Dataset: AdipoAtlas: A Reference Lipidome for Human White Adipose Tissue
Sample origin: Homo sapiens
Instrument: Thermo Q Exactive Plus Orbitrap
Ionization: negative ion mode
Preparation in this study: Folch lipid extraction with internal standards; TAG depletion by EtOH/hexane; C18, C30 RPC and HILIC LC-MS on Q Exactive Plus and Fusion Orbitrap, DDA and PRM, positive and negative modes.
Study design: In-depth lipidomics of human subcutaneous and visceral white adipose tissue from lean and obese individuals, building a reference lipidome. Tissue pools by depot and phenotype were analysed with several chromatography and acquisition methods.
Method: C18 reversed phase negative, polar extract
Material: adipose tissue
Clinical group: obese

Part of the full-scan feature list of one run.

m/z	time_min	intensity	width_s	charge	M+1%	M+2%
453.926	27.43	1.5e5	161	-	-	-
504.864	27.43	1.4e5	114	-	-	-
860.847	27.43	7.9e4	11	-	-	-
850.818	27.43	4.4e4	13	1	34	-
590.902	27.43	4.2e4	158	-	-	-
912.789	27.43	4.0e4	6	-	-	-
662.830	27.43	4.0e4	88	-	-	-
395.908	27.43	3.8e4	59	-	-	-
205.014	27.43	3.6e4	18	-	-	-
656.885	27.44	4.5e5	158	1	15	-
792.860	27.44	1.4e5	25	1	13	-
579.872	27.44	4.1e4	27	-	-	-
640.839	27.45	9.3e4	32	-	-	-
335.896	27.45	3.6e4	13	-	-	-
996.821	27.45	3.6e4	6	-	-	-
604.872	27.46	1.7e5	158	1	14	-
589.901	27.46	1.1e5	160	-	-	-
708.826	27.46	8.1e4	19	-	-	-
333.898	27.46	7.8e4	185	-	-	-
265.875	27.46	5.2e4	58	-	-	-
574.848	27.46	4.6e4	73	-	-	-
180.973	27.47	1.2e6	397	-	-	-
724.872	27.47	2.4e5	158	-	-	-
718.855	27.47	2.1e5	13	1	19	-
536.884	27.47	2.1e5	157	1	13	-
468.896	27.47	2.0e5	163	1	9	-
332.922	27.47	1.2e5	341	-	-	-
672.859	27.47	1.0e5	8	-	-	-
922.817	27.47	5.8e4	8	-	-	-
420.899	27.47	5.4e4	24	-	-	-
808.834	27.47	3.6e4	7	-	-	-
310.931	27.48	9.6e5	80	-	-	-
582.881	27.48	6.5e5	30	1	10	4
134.866	27.48	6.0e5	8	-	-	-
650.868	27.48	3.6e5	33	1	13	5
566.903	27.48	1.9e5	158	1	25	13
400.909	27.48	1.5e5	163	-	-	-
786.843	27.48	1.5e5	7	1	22	-
854.830	27.48	8.9e4	8	-	-	-
594.854	27.48	8.8e4	6	-	-	-
402.885	27.48	7.0e4	106	1	44	-
264.934	27.48	6.2e4	9	-	-	-
740.846	27.48	5.4e4	7	-	-	-
844.801	27.48	3.7e4	9	-	-	-
928.773	27.48	3.7e4	4	-	-	-
514.893	27.48	9.0e5	59	1	11	4
430.928	27.48	3.1e5	13	1	15	14
498.916	27.48	2.6e5	12	1	14	12
634.890	27.48	1.3e5	8	1	19	-
458.879	27.48	1.2e5	8	-	-	-
352.912	27.48	1.1e5	160	-	-	-
666.842	27.48	1.0e5	5	-	-	-
526.866	27.48	1.0e5	8	-	-	-
702.878	27.48	6.4e4	8	-	-	-
128.959	27.48	5.6e4	23	-	-	-
770.865	27.48	4.2e4	6	-	-	-
802.817	27.48	3.9e4	6	-	-	-
390.892	27.49	1.3e5	17	-	-	-
598.855	27.49	1.2e5	5	-	-	-
662.842	27.49	6.2e4	5	-	-	-
354.909	27.49	5.1e4	159	-	-	-
792.800	27.49	4.9e4	4	-	-	-
294.953	27.50	1.0e6	6	1	13	13
446.906	27.50	9.6e5	51	1	8	3
159.979	27.50	4.8e5	5	1	11	-
114.989	27.50	3.4e5	6	1	11	13
130.983	27.50	2.9e5	6	1	14	16
254.917	27.50	2.3e5	8	-	-	-
186.929	27.50	2.2e5	6	-	-	-
178.949	27.50	2.1e5	4	-	-	-
322.904	27.50	1.8e5	10	-	-	-
142.896	27.50	1.6e5	3	-	-	-
530.867	27.50	1.6e5	5	-	-	-
628.874	27.50	1.5e5	4	1	15	-
588.837	27.50	1.0e5	3	-	-	-
164.947	27.50	7.9e4	6	-	-	-
656.825	27.50	7.3e4	4	-	-	-
696.861	27.50	7.1e4	4	-	-	-
284.924	27.50	6.0e4	116	-	-	-
734.830	27.50	6.0e4	5	-	-	-
724.813	27.50	5.4e4	4	-	-	-
764.848	27.50	5.3e4	3	-	-	-
363.774	27.50	5.0e4	3	-	-	-
404.882	27.50	4.8e4	49	-	-	-
396.891	27.50	4.4e4	36	-	-	-
379.931	27.50	4.1e4	5	-	-	-
436.885	27.50	4.0e4	3	-	-	-
218.934	27.50	3.8e4	7	-	-	-
368.897	27.50	3.7e4	3	-	-	-
138.860	27.51	2.9e5	6	-	-	-
492.899	27.51	2.5e5	4	1	18	16
227.967	27.51	2.1e5	5	1	17	-
560.886	27.51	2.1e5	4	1	17	-
368.889	27.51	1.7e5	122	-	-	-
452.862	27.51	1.6e5	4	-	-	-
712.838	27.51	1.5e5	4	-	-	-
462.880	27.51	1.3e5	4	-	-	-
394.892	27.51	1.1e5	5	-	-	-
300.902	27.51	1.1e5	82	-	-	-
520.849	27.51	1.1e5	4	-	-	-
216.937	27.51	9.9e4	9	-	-	-
780.826	27.51	9.8e4	4	-	-	-
408.934	27.51	7.9e4	4	-	-	-
148.950	27.51	7.5e4	36	-	-	-
370.886	27.51	5.8e4	85	-	-	-
848.813	27.51	5.3e4	5	-	-	-
786.783	27.51	4.9e4	2	-	-	-
728.812	27.51	4.8e4	3	-	-	-
300.909	27.51	4.2e4	3	-	-	-
243.956	27.51	3.9e4	4	-	-	-
150.947	27.51	3.8e4	3	-	-	-
854.770	27.51	3.7e4	3	-	-	-
922.757	27.51	3.5e4	3	-	-	-
136.862	27.52	4.2e5	8	-	-	-
102.902	27.52	3.4e5	3	-	-	-
644.851	27.52	3.0e5	4	1	10	-
384.875	27.52	1.9e5	4	-	-	-
650.808	27.52	1.1e5	3	-	-	-
660.825	27.52	7.2e4	3	-	-	-
718.795	27.52	6.6e4	3	-	-	-
566.834	27.52	5.9e4	4	-	-	-
916.740	27.52	4.7e4	2	-	-	-
430.867	27.52	4.5e4	4	-	-	-
326.905	27.52	4.4e4	5	-	-	-
288.900	27.52	3.9e4	22	-	-	-
382.911	27.52	3.9e4	9	-	-	-
302.899	27.52	3.7e4	34	-	-	-
634.822	27.52	3.5e4	11	-	-	-
508.876	27.53	1.1e6	4	1	9	-
576.864	27.53	6.5e5	4	1	10	-
356.924	27.53	4.4e5	5	1	11	12
424.911	27.53	3.9e5	4	1	12	14
706.822	27.53	2.6e5	3	1	9	-
316.887	27.53	2.3e5	5	-	-	-
582.820	27.53	1.8e5	4	-	-	-
514.832	27.53	1.8e5	4	-	-	-
622.857	27.53	1.6e5	4	1	26	-
774.809	27.53	1.4e5	3	-	-	-
524.850	27.53	1.2e5	3	-	-	-
592.838	27.53	1.0e5	4	-	-	-
430.860	27.53	9.2e4	5	-	-	-
498.847	27.53	9.0e4	3	-	-	-
690.844	27.53	8.7e4	3	-	-	-
780.766	27.53	8.0e4	3	-	-	-
246.936	27.53	7.8e4	4	-	-	-
560.826	27.53	6.9e4	4	-	-	-
259.934	27.53	6.1e4	6	-	-	-
848.753	27.53	5.5e4	3	-	-	-
498.856	27.53	5.4e4	3	-	-	-
842.796	27.53	5.1e4	3	-	-	-
218.982	27.53	4.8e4	14	-	-	-
175.969	27.53	4.6e4	7	-	-	-
904.766	27.53	4.3e4	2	-	-	-
167.837	27.53	3.8e4	5	-	-	-
236.759	27.54	8.2e5	4	-	-	-
638.834	27.54	5.5e5	5	1	13	-
272.959	27.54	4.0e5	4	1	25	27
248.900	27.54	3.3e5	11	-	-	-
554.869	27.54	2.4e5	4	1	23	15
644.791	27.54	2.0e5	5	-	-	-
238.757	27.54	1.5e5	5	-	-	-
456.863	27.54	1.0e5	7	-	-	-
712.778	27.54	1.0e5	3	-	-	-
444.882	27.54	7.1e4	4	-	-	-
166.924	27.54	7.0e4	10	-	-	-
362.872	27.54	6.9e4	5	-	-	-
305.926	27.54	6.3e4	6	-	-	-
362.880	27.54	5.4e4	3	-	-	-
752.815	27.54	5.0e4	4	-	-	-
280.905	27.54	4.5e4	4	-	-	-
512.869	27.54	4.5e4	3	-	-	-
616.804	27.54	4.3e4	7	-	-	-
140.898	27.54	4.1e4	8	-	-	-
486.846	27.54	3.5e4	5	-	-	-
332.660	27.55	3.8e5	5	-	-	-
576.803	27.55	3.4e5	6	-	-	-
330.662	27.55	3.2e5	6	-	-	-
486.882	27.55	2.7e5	6	1	18	17
446.845	27.55	2.2e5	5	-	-	-
334.657	27.55	2.2e5	6	-	-	-
289.937	27.55	1.9e5	7	1	27	-
174.951	27.55	1.3e5	9	-	-	-
836.779	27.55	1.1e5	4	-	-	-
278.907	27.55	1.0e5	5	-	-	-
574.839	27.55	8.8e4	5	-	-	-
654.808	27.55	8.0e4	6	-	-	-
336.655	27.55	7.5e4	6	-	-	-
842.736	27.55	6.9e4	4	-	-	-
910.723	27.55	6.4e4	3	-	-	-
221.025	27.55	6.1e4	21	-	-	-
492.838	27.55	5.8e4	5	-	-	-
582.760	27.55	4.9e4	7	-	-	-
722.795	27.55	4.8e4	6	-	-	-
402.917	27.55	4.6e4	4	-	-	-
294.893	27.55	4.5e4	8	-	-	-
650.747	27.55	4.5e4	5	-	-	-
642.827	27.55	4.3e4	4	-	-	-
966.737	27.55	4.1e4	4	-	-	-
592.777	27.55	4.1e4	5	-	-	-
390.874	27.55	4.0e4	9	-	-	-
292.929	27.55	3.8e4	9	-	-	-
221.800	27.55	3.7e4	10	-	-	-
802.755	27.55	3.5e4	5	-	-	-
100.905	27.55	1.2e6	31	-	-	-
570.847	27.55	1.1e6	6	1	10	3
378.858	27.55	3.0e5	10	-	-	-
768.792	27.55	1.9e5	5	-	-	-
144.895	27.55	1.6e5	58	-	-	-
616.840	27.55	1.4e5	5	1	25	-
328.665	27.55	1.3e5	6	-	-	-
506.852	27.55	1.1e5	8	-	-	-
774.748	27.55	1.0e5	4	-	-	-
174.959	27.55	9.4e4	5	-	-	-
684.827	27.55	8.2e4	5	-	-	-
898.750	27.55	7.8e4	5	-	-	-
972.693	27.55	4.7e4	3	-	-	-
163.882	27.55	4.3e4	53	-	-	-
734.798	27.55	3.8e4	3	-	-	-
504.855	27.55	3.6e4	8	-	-	-
700.804	27.56	4.3e5	6	1	12	-
178.978	27.56	3.3e5	4	-	-	-
508.815	27.56	3.1e5	9	1	10	8
202.798	27.56	2.1e5	3	-	-	-
706.761	27.56	1.7e5	7	1	14	-
174.952	27.56	1.3e5	10	-	-	-
306.910	27.56	1.2e5	10	-	-	-
376.894	27.56	8.0e4	9	-	-	-
396.863	27.56	6.0e4	8	-	-	-
192.929	27.56	4.6e4	17	-	-	-
622.796	27.56	3.7e4	4	-	-	-
418.894	27.57	3.8e5	7	1	13	12
294.885	27.57	2.0e5	9	-	-	-
830.763	27.57	1.9e5	7	1	19	-
321.904	27.57	1.5e5	10	-	-	-
174.960	27.57	1.3e5	7	-	-	-
144.894	27.57	1.2e5	54	-	-	-
548.852	27.57	1.2e5	7	-	-	-
187.839	27.57	1.0e5	15	-	-	-
296.882	27.57	8.0e4	8	-	-	-
514.772	27.57	5.9e4	10	-	-	-
904.706	27.57	5.8e4	6	-	-	-
550.814	27.57	5.2e4	8	-	-	-
204.796	27.57	5.2e4	12	-	-	-
966.677	27.57	4.9e4	9	-	-	-
334.893	27.57	4.7e4	7	-	-	-
560.816	27.57	4.6e4	5	-	-	-
348.940	27.57	4.4e4	7	-	-	-
1028.706	27.57	4.3e4	6	-	-	-
746.798	27.57	3.8e4	8	-	-	-
808.732	27.57	3.7e4	9	-	-	-
100.904	27.58	8.3e5	19	-	-	-
632.817	27.58	7.7e5	8	1	12	6
142.896	27.58	4.1e5	8	-	-	-
189.008	27.58	3.6e5	10	1	8	-
244.790	27.58	2.5e5	16	-	-	-
762.775	27.58	2.4e5	7	1	17	-
638.774	27.58	2.3e5	8	-	-	-
296.701	27.58	2.1e5	19	-	-	-
298.699	27.58	1.8e5	25	-	-	-
586.821	27.58	1.1e5	6	-	-	-
338.693	27.58	9.5e4	15	-	-	-
210.884	27.58	8.4e4	65	-	-	-
518.833	27.58	8.3e4	9	-	-	-
146.892	27.58	6.3e4	53	-	-	-
520.832	27.58	4.9e4	6	-	-	-
384.814	27.58	4.5e4	10	-	-	-
704.797	27.58	4.3e4	7	-	-	-
177.952	27.58	4.3e4	11	-	-	-
174.880	27.58	4.2e4	16	-	-	-
731.789	27.58	4.0e4	6	-	-	-
200.800	27.59	1.2e6	16	-	-	-
564.830	27.59	6.8e5	8	-	-	-
102.902	27.59	5.0e5	8	-	-	-
310.870	27.59	4.2e5	11	-	-	-
240.795	27.59	4.0e5	15	-	-	-
202.798	27.59	2.2e5	3	-	-	-
342.689	27.59	1.5e5	25	-	-	-
438.865	27.59	1.5e5	9	-	-	-
373.905	27.59	1.4e5	8	-	-	-
294.703	27.59	1.1e5	15	-	-	-
130.966	27.59	1.1e5	5	-	-	-
548.816	27.59	1.1e5	10	-	-	-
300.697	27.59	9.9e4	10	-	-	-
836.719	27.59	9.8e4	5	-	-	-
189.838	27.59	9.1e4	12	-	-	-
678.774	27.59	8.4e4	9	-	-	-
960.719	27.59	8.4e4	7	-	-	-
312.903	27.59	7.5e4	13	-	-	-
716.779	27.59	6.4e4	6	-	-	-
1022.690	27.59	6.2e4	6	-	-	-
492.830	27.59	5.3e4	6	-	-	-
570.816	27.59	4.9e4	5	-	-	-
594.813	27.59	4.9e4	10	-	-	-
648.791	27.59	4.9e4	8	-	-	-
157.875	27.59	4.8e4	13	-	-	-
1034.663	27.59	4.1e4	5	-	-	-
554.809	27.59	3.9e4	7	-	-	-
650.789	27.59	3.8e4	6	-	-	-
678.810	27.59	3.7e4	4	-	-	-
128.883	27.60	5.8e5	4	-	-	-
242.793	27.60	4.6e5	16	-	-	-
340.691	27.60	1.7e5	25	-	-	-
892.733	27.60	1.1e5	7	1	31	-
322.887	27.60	9.9e4	11	-	-	-
636.810	27.60	7.3e4	6	-	-	-
482.827	27.60	7.2e4	12	-	-	-
697.796	27.60	6.2e4	6	-	-	-
418.858	27.60	5.4e4	12	-	-	-
644.730	27.60	4.4e4	7	-	-	-
695.791	27.60	3.9e4	7	-	-	-
1102.650	27.60	3.9e4	6	-	-	-
666.811	27.60	3.7e4	6	-	-	-
446.785	27.60	3.7e4	10	-	-	-
110.934	27.61	1.2e6	5	-	-	-
216.863	27.61	4.2e5	4	-	-	-
197.868	27.61	1.2e5	16	-	-	-
112.940	27.61	1.1e5	3	-	-	-
246.788	27.61	7.1e4	12	-	-	-
568.822	27.61	6.5e4	8	-	-	-
663.802	27.61	5.2e4	6	-	-	-
147.964	27.61	4.8e4	7	-	-	-
123.902	27.61	4.6e4	25	-	-	-
324.882	27.61	4.2e4	9	-	-	-
312.866	27.61	3.6e4	10	-	-	-
308.907	27.61	3.5e5	9	-	-	-
768.731	27.61	1.1e5	9	-	-	-
344.686	27.61	8.8e4	19	-	-	-
898.689	27.61	6.4e4	8	-	-	-
1028.647	27.61	4.7e4	9	-	-	-
629.809	27.61	4.6e4	4	-	-	-
601.802	27.61	4.1e4	6	-	-	-
178.949	27.62	5.4e5	13	-	-	-
132.879	27.62	1.9e5	4	-	-	-
570.786	27.62	1.9e5	9	-	-	-
118.966	27.62	8.2e4	11	-	-	-
182.946	27.62	5.4e4	12	-	-	-
830.702	27.62	5.3e4	8	-	-	-
150.954	27.62	4.7e4	11	-	-	-
452.845	27.62	4.7e4	9	-	-	-
398.862	27.62	3.8e4	5	-	-	-
206.834	27.63	9.5e5	7	-	-	-
172.873	27.63	9.0e5	5	-	-	-
440.828	27.63	2.7e5	10	-	-	-
694.788	27.63	2.0e5	6	-	-	-
740.744	27.63	9.4e4	8	1	22	49
565.833	27.63	7.8e4	7	-	-	-
674.755	27.63	5.7e4	8	-	-	-
424.843	27.63	4.5e4	8	-	-	-
598.823	27.63	4.2e4	8	-	-	-
802.714	27.63	4.2e4	8	-	-	-
870.702	27.63	4.1e4	5	-	-	-
542.799	27.64	2.9e5	9	-	-	-
610.786	27.64	2.2e5	9	1	13	48
544.797	27.64	1.5e5	9	-	-	-
824.746	27.64	1.3e5	7	-	-	-
672.757	27.64	1.2e5	8	-	-	-
700.744	27.64	7.0e4	8	-	-	-
323.885	27.64	6.7e4	11	-	-	-
576.743	27.64	3.9e4	9	-	-	-
574.779	27.64	3.7e4	9	-	-	-
658.780	27.64	3.6e4	7	-	-	-
226.918	27.65	2.9e5	27	-	-	-
153.878	27.65	2.0e5	16	-	-	-
130.966	27.65	1.0e5	8	-	-	-
528.822	27.65	5.4e4	11	-	-	-
548.756	27.65	5.0e4	9	-	-	-
174.871	27.66	1.0e6	4	-	-	-
250.824	27.66	2.9e5	20	-	-	-
210.829	27.66	2.6e5	20	-	-	-
458.838	27.66	1.6e5	8	-	-	-
320.849	27.66	4.3e4	10	-	-	-
172.873	27.67	1.2e6	2	-	-	-
412.841	27.67	5.6e5	11	1	9	40
328.880	27.67	4.9e5	10	1	7	59
480.829	27.67	1.7e5	11	-	-	-
460.835	27.67	9.2e4	8	-	-	-
418.798	27.67	8.4e4	14	-	-	-
656.784	27.67	5.1e4	9	-	-	-
450.844	27.67	4.2e4	12	-	-	-
318.852	27.67	4.1e4	9	-	-	-
218.861	27.68	6.7e5	6	1	4	-
102.902	27.68	4.1e5	5	-	-	-
166.841	27.68	2.3e5	18	-	-	-
180.912	27.68	2.1e5	31	-	-	-
240.892	27.68	1.4e5	17	-	-	-
168.838	27.68	1.4e5	20	-	-	-
199.866	27.68	1.2e5	16	-	-	-
212.827	27.68	7.2e4	20	-	-	-
368.851	27.68	6.1e4	10	-	-	-
616.743	27.68	4.1e4	11	-	-	-
241.858	27.68	4.1e4	11	-	-	-
157.931	27.68	4.0e4	10	-	-	-
208.832	27.68	9.1e5	21	-	-	-
154.933	27.68	3.9e5	12	-	-	-
110.943	27.68	3.3e5	13	-	-	-
254.819	27.68	1.0e5	19	-	-	-
396.868	27.68	1.0e5	10	-	-	-
526.826	27.68	9.1e4	7	-	-	-
438.805	27.68	9.1e4	9	-	-	-
587.797	27.68	7.8e4	8	1	59	35
